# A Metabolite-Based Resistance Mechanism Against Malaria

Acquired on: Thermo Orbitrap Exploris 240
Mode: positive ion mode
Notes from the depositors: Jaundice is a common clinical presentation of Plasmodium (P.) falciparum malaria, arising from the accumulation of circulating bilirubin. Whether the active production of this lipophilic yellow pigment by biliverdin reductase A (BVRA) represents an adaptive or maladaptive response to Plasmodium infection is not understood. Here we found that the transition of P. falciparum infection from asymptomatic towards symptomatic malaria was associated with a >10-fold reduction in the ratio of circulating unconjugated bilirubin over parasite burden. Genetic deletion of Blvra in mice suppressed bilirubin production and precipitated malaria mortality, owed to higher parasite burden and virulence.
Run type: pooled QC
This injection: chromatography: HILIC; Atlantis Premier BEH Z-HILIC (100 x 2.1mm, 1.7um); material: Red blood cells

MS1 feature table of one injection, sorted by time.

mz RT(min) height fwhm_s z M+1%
759.2509 14.78 2.0e5 12 - -
838.1627 14.78 1.6e5 9 1 60
857.2680 14.78 1.6e5 23 - -
891.8814 14.78 1.5e5 21 - -
794.1024 14.78 1.5e5 17 - -
893.5275 14.78 1.3e5 16 - -
894.1722 14.78 1.2e5 5 - -
839.4423 14.78 1.2e5 12 - -
427.0944 14.79 4.2e5 7 - -
431.1015 14.79 2.8e5 7 - -
839.6649 14.79 1.4e5 6 - -
756.5498 14.79 1.1e5 9 - -
765.4038 14.79 1.0e5 8 - -
798.3676 14.79 1.0e5 10 - -
795.1568 14.79 9.9e4 6 - -
756.5003 14.79 8.1e4 9 - -
449.0763 14.79 7.0e4 5 - -
847.8830 14.79 6.8e4 8 - -
838.9428 14.81 2.4e5 11 - -
794.8395 14.81 2.0e5 8 - -
798.2106 14.81 1.6e5 16 - -
888.9393 14.81 1.5e5 5 - -
721.0489 14.81 1.4e5 7 - -
839.4984 14.81 1.3e5 7 - -
813.0556 14.81 1.2e5 12 - -
795.6312 14.81 1.1e5 9 - -
800.4192 14.81 1.0e5 15 - -
723.0965 14.81 8.6e4 9 - -
858.2251 14.81 8.4e4 12 - -
887.3498 14.81 8.2e4 13 - -
892.7018 14.81 7.7e4 7 - -
759.5515 14.82 2.4e5 10 - -
721.4306 14.82 2.3e5 6 - -
844.6069 14.82 2.0e5 14 - -
805.6349 14.82 1.9e5 4 - -
892.1746 14.82 1.5e5 10 - -
857.6691 14.82 1.4e5 17 - -
798.9990 14.82 1.3e5 24 - -
837.4404 14.82 1.1e5 6 2 136
803.4187 14.82 1.1e5 9 - -
759.6509 14.82 1.0e5 6 - -
888.9989 14.82 9.4e4 11 - -
896.1698 14.82 7.3e4 11 - -
799.3696 14.84 4.2e5 6 1 15
844.5525 14.84 2.3e5 9 - -
893.6433 14.84 1.7e5 6 - -
798.4202 14.84 1.7e5 13 - -
892.2340 14.84 1.6e5 15 - -
888.4082 14.84 1.5e5 12 - -
845.7175 14.84 1.2e5 9 - -
837.3308 14.84 1.1e5 7 - -
848.0499 14.84 1.1e5 10 - -
794.0511 14.84 8.6e4 11 - -
838.6101 14.84 8.5e4 4 - -
772.6045 14.84 7.3e4 11 - -
799.9450 14.85 2.0e5 7 - -
838.3299 14.85 1.6e5 10 - -
893.4698 14.85 1.1e5 18 - -
844.7748 14.85 1.1e5 9 - -
843.1636 14.85 9.6e4 13 - -
799.7868 14.85 9.0e4 21 - -
846.7748 14.87 1.8e5 23 - -
794.7878 14.87 1.8e5 10 - -
842.8327 14.87 1.7e5 21 - -
756.3994 14.88 1.9e5 12 - -
838.1081 14.88 1.6e5 17 - -
794.6822 14.88 1.3e5 10 - -
759.2007 14.88 1.3e5 23 - -
891.4102 14.88 1.2e5 32 - -
849.4421 14.88 9.7e4 21 - -
887.1140 14.88 8.6e4 6 - -
840.5554 14.90 3.6e5 4 - -
896.6427 14.90 2.5e5 11 - -
896.8194 14.90 1.8e5 23 - -
802.3651 14.90 1.6e5 8 - -
896.7628 14.90 1.5e5 3 - -
892.3520 14.90 1.3e5 9 - -
793.9452 14.90 1.2e5 10 - -
845.0543 14.90 1.2e5 14 - -
889.0564 14.90 1.1e5 27 - -
836.6085 14.90 8.3e4 8 - -
838.8317 14.92 2.5e5 14 - -
889.8227 14.92 2.3e5 13 - -
844.8305 14.92 1.4e5 18 - -
895.7006 14.92 1.3e5 11 - -
850.5023 14.92 1.2e5 18 - -
839.1094 14.93 1.5e5 18 - -
756.5504 14.93 1.3e5 17 - -
799.7358 14.93 1.3e5 13 - -
805.5293 14.93 1.2e5 6 - -
846.5503 14.93 9.2e4 9 - -
839.8890 14.93 8.5e4 6 - -
849.8293 14.93 7.3e4 6 - -
891.5874 14.95 1.6e5 18 - -
893.5282 14.95 1.2e5 9 - -
798.2635 14.95 1.2e5 25 - -
805.7411 14.95 1.1e5 9 - -
896.8770 14.95 9.9e4 22 - -
839.6651 14.95 9.7e4 7 - -
723.3352 14.95 9.6e4 23 - -
758.6002 14.95 8.9e4 7 - -
885.4071 14.95 8.2e4 8 3 80
798.3151 14.96 1.4e5 13 - -
858.2821 14.96 1.2e5 16 - -
890.2329 14.96 8.1e4 8 - -
721.1447 14.98 2.8e5 6 - -
887.5258 14.98 1.6e5 10 - -
760.0967 14.98 1.4e5 9 - -
838.2178 14.98 1.4e5 19 - -
837.8311 14.98 1.1e5 27 - -
845.9950 14.98 1.1e5 17 - -
800.4716 14.98 1.1e5 5 - -
837.2744 14.98 1.0e5 12 - -
897.1729 14.98 1.0e5 5 - -
167.0125 14.99 3.8e5 386 - -
896.4658 14.99 2.0e5 20 - -
841.9442 14.99 1.7e5 10 - -
889.5270 14.99 1.6e5 18 - -
798.6320 14.99 1.3e5 6 - -
891.5274 14.99 1.1e5 19 - -
757.9008 14.99 1.1e5 15 - -
805.6322 14.99 1.1e5 8 - -
756.6004 14.99 1.0e5 6 - -
798.7361 14.99 9.3e4 11 - -
795.8413 14.99 8.7e4 13 - -
754.8995 14.99 7.6e4 6 - -
842.1664 15.01 2.0e5 19 - -
842.1100 15.01 1.7e5 10 - -
794.0517 15.01 1.6e5 6 - -
839.9431 15.01 1.5e5 11 - -
800.3126 15.01 1.3e5 16 - -
805.4740 15.01 1.3e5 7 - -
798.5781 15.01 1.2e5 10 - -
798.6839 15.01 9.6e4 4 - -
795.2098 15.01 9.3e4 6 - -
395.1225 15.01 9.1e4 5 - -
898.6999 15.01 7.6e4 8 - -
837.6626 15.01 7.1e4 6 - -
858.3383 15.01 7.0e4 8 - -
757.7021 15.02 1.6e5 14 - -
802.4706 15.02 1.4e5 21 - -
755.2500 15.02 8.0e4 9 - -
796.3679 15.04 2.2e5 10 - -
794.1556 15.04 1.4e5 5 - -
795.8932 15.04 1.0e5 9 - -
893.7026 15.05 1.6e5 10 - -
802.2077 15.05 1.5e5 17 - -
847.1637 15.05 1.3e5 10 - -
840.1098 15.05 1.2e5 13 - -
723.2399 15.05 1.2e5 6 - -
801.5786 15.05 1.1e5 6 1 77
857.7691 15.05 9.9e4 10 - -
857.0670 15.05 8.4e4 7 - -
886.6999 15.05 7.6e4 6 - -
886.5261 15.05 7.4e4 27 - -
721.4782 15.07 1.9e5 18 - -
795.5260 15.07 1.7e5 11 - -
850.1122 15.07 1.3e5 21 - -
795.3148 15.07 1.3e5 6 - -
839.2778 15.07 1.2e5 13 - -
793.8376 15.07 1.1e5 10 - -
799.6832 15.07 1.1e5 10 - -
899.2316 15.07 8.9e4 7 - -
779.7907 15.07 7.0e4 9 - -
794.7364 15.08 2.7e5 8 - -
838.8873 15.08 2.5e5 27 - -
843.2191 15.08 1.9e5 17 - -
759.8981 15.08 9.3e4 6 - -
857.1676 15.08 8.5e4 7 - -
888.5273 15.08 7.8e4 5 - -
844.1623 15.10 1.7e5 6 - -
839.7222 15.10 1.3e5 9 - -
759.6532 15.10 9.3e4 13 - -
849.2192 15.10 8.8e4 9 - -
896.3472 15.11 1.5e5 17 - -
350.0150 15.11 1.2e5 10 - -
836.8888 15.11 8.0e4 5 - -
805.6343 15.13 2.1e5 5 - -
887.4092 15.13 1.4e5 23 - -
800.2608 15.13 1.2e5 15 - -
347.2284 15.13 7.8e4 8 - -
798.5789 15.15 1.3e5 4 - -
889.5282 15.15 1.2e5 13 - -
837.1652 15.15 1.0e5 6 - -
837.9403 15.16 1.5e5 6 2 78
799.7877 15.16 1.5e5 17 - -
836.4958 15.16 1.5e5 19 - -
858.2256 15.16 1.4e5 14 - -
896.2899 15.16 1.2e5 34 - -
887.8806 15.16 1.2e5 15 - -
893.5869 15.16 1.1e5 9 - -
798.6315 15.16 9.8e4 6 - -
844.0539 15.18 2.6e5 5 - -
850.5031 15.18 2.4e5 6 - -
721.5260 15.18 1.6e5 13 - -
795.6301 15.18 1.2e5 11 - -
885.4049 15.18 7.9e4 5 - -
199.1802 15.19 1.4e5 362 - -
836.4413 15.19 1.2e5 10 1 80
892.4091 15.19 1.0e5 19 - -
140.9955 15.19 7.7e4 86 - -
805.6885 15.21 1.7e5 17 - -
892.2343 15.21 1.4e5 13 - -
319.0718 15.21 1.4e5 43 - -
837.2178 15.21 1.3e5 12 - -
802.3660 15.21 1.1e5 11 - -
847.9376 15.21 9.1e4 8 - -
756.5003 15.22 2.1e5 18 - -
802.3131 15.22 1.8e5 20 - -
793.9977 15.22 1.5e5 5 - -
858.4489 15.22 1.2e5 11 - -
887.4667 15.22 1.1e5 23 - -
758.3008 15.22 7.6e4 6 - -
896.5839 15.24 1.9e5 30 - -
896.9368 15.24 1.6e5 13 - -
843.1632 15.24 1.6e5 7 - -
837.0523 15.24 1.5e5 17 - -
721.5734 15.24 1.1e5 6 - -
758.4500 15.24 1.1e5 6 - -
805.4770 15.24 1.0e5 8 - -
846.1624 15.24 8.2e4 6 - -
844.1067 15.25 1.6e5 22 - -
800.3657 15.25 1.5e5 16 - -
845.9965 15.25 1.4e5 19 - -
760.2487 15.25 1.3e5 7 - -
839.9441 15.25 1.2e5 17 - -
151.0962 15.25 9.6e4 310 - -
813.0029 15.25 9.5e4 6 - -
721.3826 15.27 3.8e5 16 - -
888.3498 15.27 2.0e5 12 - -
799.6322 15.27 1.5e5 11 - -
755.0989 15.27 1.5e5 5 - -
840.0548 15.27 1.3e5 6 - -
755.8508 15.27 9.6e4 14 - -
723.3347 15.28 2.2e5 16 - -
758.7007 15.28 2.0e5 16 - -
850.1129 15.28 1.7e5 7 - -
799.8391 15.28 1.7e5 11 - -
847.1088 15.28 1.6e5 39 - -
793.3655 15.28 1.6e5 9 - -
793.8403 15.28 1.5e5 15 - -
848.9403 15.28 1.5e5 9 - -
759.1501 15.28 1.5e5 21 - -
813.3213 15.28 1.4e5 7 - -
758.5011 15.28 1.3e5 17 - -
888.4091 15.28 1.3e5 14 - -
885.6865 15.28 1.3e5 9 - -
758.1523 15.28 1.1e5 6 - -
797.5284 15.30 4.5e5 6 - -
798.1586 15.30 3.2e5 9 - -
171.1489 15.30 2.7e5 498 - -
837.9975 15.30 2.6e5 25 - -
794.6825 15.30 2.6e5 7 - -
894.3477 15.30 2.2e5 6 - -
796.6312 15.30 2.1e5 9 - -
794.5778 15.30 2.0e5 15 - -
892.8787 15.30 2.0e5 25 - -
844.8297 15.30 1.8e5 36 - -
888.8801 15.30 1.8e5 6 - -
794.2090 15.30 1.8e5 29 - -
889.0563 15.30 1.8e5 15 - -
844.7736 15.30 1.6e5 21 - -
793.8936 15.30 1.5e5 15 - -
756.3998 15.30 1.4e5 11 - -
849.1611 15.30 1.3e5 7 - -
802.1549 15.30 1.2e5 6 - -
845.8862 15.30 1.2e5 8 - -
844.9960 15.30 1.1e5 7 - -
759.5516 15.31 6.0e5 5 - -
838.9427 15.31 5.8e5 5 - -
842.2225 15.31 5.2e5 7 - -
721.0970 15.31 4.1e5 5 - -
894.1727 15.31 2.8e5 6 - -
838.4418 15.31 2.5e5 15 - -
794.1558 15.31 2.1e5 23 - -
837.1089 15.31 2.0e5 7 - -
837.3310 15.31 1.9e5 22 - -
800.4194 15.31 1.8e5 18 - -
756.4496 15.31 1.7e5 11 - -
796.6843 15.31 1.7e5 25 - -
887.9373 15.31 1.5e5 27 - -
422.0355 15.31 1.5e5 8 - -
886.6451 15.31 1.5e5 7 - -
889.1152 15.31 1.4e5 9 - -
795.9467 15.31 1.4e5 13 - -
842.9990 15.31 1.3e5 9 - -
893.5859 15.31 1.1e5 7 - -
843.0541 15.31 1.1e5 9 - -
93.4574 15.31 1.1e5 18 - -
899.0553 15.31 1.1e5 11 - -
895.6404 15.31 9.4e4 6 - -
98.9810 15.31 8.5e4 9 - -
584.0880 15.33 6.3e5 9 1 17
405.0088 15.33 3.7e5 9 - -
758.0507 15.33 2.8e5 6 - -
755.1508 15.33 2.6e5 5 - -
837.1640 15.33 2.5e5 13 - -
795.4729 15.33 2.1e5 17 - -
589.0435 15.33 1.7e5 10 - -
889.4691 15.33 1.4e5 29 - -
98.9614 15.33 9.0e4 6 - -
842.1104 15.35 3.7e5 11 1 30
796.4733 15.35 3.2e5 15 - -
844.7190 15.35 2.9e5 15 - -
805.5826 15.35 2.0e5 26 - -
886.5268 15.35 1.9e5 9 - -
887.4074 15.35 1.8e5 9 - -
889.2326 15.35 1.4e5 7 - -
794.9990 15.35 1.3e5 21 - -
850.5030 15.36 3.1e5 22 - -
721.4784 15.36 3.0e5 9 - -
839.4986 15.36 2.4e5 13 - -
723.3832 15.36 2.2e5 16 - -
850.5582 15.36 1.8e5 17 - -
885.4673 15.36 1.8e5 8 - -
210.1096 15.36 1.0e5 63 - -
721.0490 15.38 2.1e5 11 - -
839.2786 15.38 1.9e5 10 - -
886.9381 15.38 1.7e5 10 - -
799.8918 15.39 3.7e5 14 - -
759.6514 15.39 2.3e5 12 - -
838.2202 15.39 2.2e5 36 3 147
723.2874 15.39 2.1e5 24 - -
813.0045 15.39 2.1e5 13 - -
756.9505 15.39 2.0e5 9 - -
757.7517 15.39 1.6e5 22 - -
760.1981 15.39 1.4e5 19 - -
756.5998 15.39 1.4e5 22 - -
893.2936 15.41 3.5e5 11 - -
845.6621 15.41 2.6e5 5 - -
888.9380 15.41 2.4e5 5 - -
758.5501 15.41 2.4e5 13 - -
842.8872 15.41 2.3e5 17 - -
794.4727 15.41 2.0e5 27 - -
795.6315 15.41 1.8e5 5 - -
887.7025 15.41 1.5e5 11 - -
688.4567 15.41 1.4e5 9 - -
765.4540 15.41 1.1e5 6 - -
721.2874 15.42 6.3e5 13 - -
890.3515 15.42 4.4e5 7 - -
800.1014 15.42 4.2e5 7 - -
796.3689 15.42 3.7e5 17 - -
798.3157 15.42 2.5e5 6 - -
756.5501 15.42 2.5e5 9 - -
858.2246 15.42 2.4e5 6 - -
793.9443 15.42 2.4e5 15 - -
779.6997 15.42 2.1e5 17 - -
756.6494 15.42 2.1e5 8 - -
843.2178 15.42 1.4e5 13 - -
88.5504 15.42 1.0e5 40 - -
757.6019 15.44 4.7e5 8 - -
842.3870 15.44 4.7e5 6 - -
889.9981 15.44 4.4e5 11 - -
890.0568 15.44 4.1e5 4 - -
757.0008 15.44 3.6e5 5 - -
797.8944 15.44 3.4e5 17 - -
796.0509 15.44 3.2e5 6 - -
797.7368 15.44 2.7e5 17 - -
892.1733 15.44 2.6e5 5 - -
799.6836 15.44 2.2e5 24 - -
798.8408 15.44 2.1e5 8 - -
892.2927 15.44 2.0e5 15 - -
839.3865 15.44 2.0e5 12 - -
839.8315 15.44 1.9e5 21 - -
858.4492 15.44 1.9e5 9 - -
793.1033 15.44 1.6e5 8 - -
837.8311 15.44 1.6e5 11 - -
836.3299 15.44 1.5e5 5 - -
755.1489 15.44 1.3e5 9 - -
805.8456 15.44 1.1e5 11 - -
182.9848 15.44 9.4e4 65 - -
840.7218 15.45 4.9e5 5 - -
799.0524 15.45 3.2e5 6 - -
758.3997 15.45 1.7e5 19 - -
890.1741 15.45 1.6e5 20 - -
846.5509 15.45 1.5e5 6 - -
758.1002 15.45 1.3e5 10 - -
88.5855 15.45 8.5e4 11 - -
842.2774 15.47 5.3e5 5 - -
889.7626 15.47 4.5e5 11 - -
125.9860 15.47 3.8e5 193 - -
185.9830 15.47 2.7e5 117 - -
894.2896 15.47 2.5e5 14 - -
893.5283 15.47 2.5e5 8 1 54
885.5221 15.47 2.4e5 25 - -
797.6311 15.47 2.3e5 19 - -
887.2305 15.47 1.9e5 11 - -
802.5787 15.47 1.1e5 8 - -
895.9358 15.47 9.6e4 6 - -
838.1081 15.48 4.1e5 13 - -
794.7357 15.48 3.3e5 18 - -
813.1618 15.48 3.1e5 14 - -
844.1069 15.48 2.2e5 4 - -
836.2753 15.48 1.8e5 5 - -
890.2343 15.48 1.7e5 13 - -
892.4114 15.48 1.4e5 23 - -
758.3520 15.48 1.3e5 6 - -
795.9994 15.50 2.9e5 13 - -
798.4736 15.50 2.4e5 9 - -
723.4309 15.50 2.4e5 7 - -
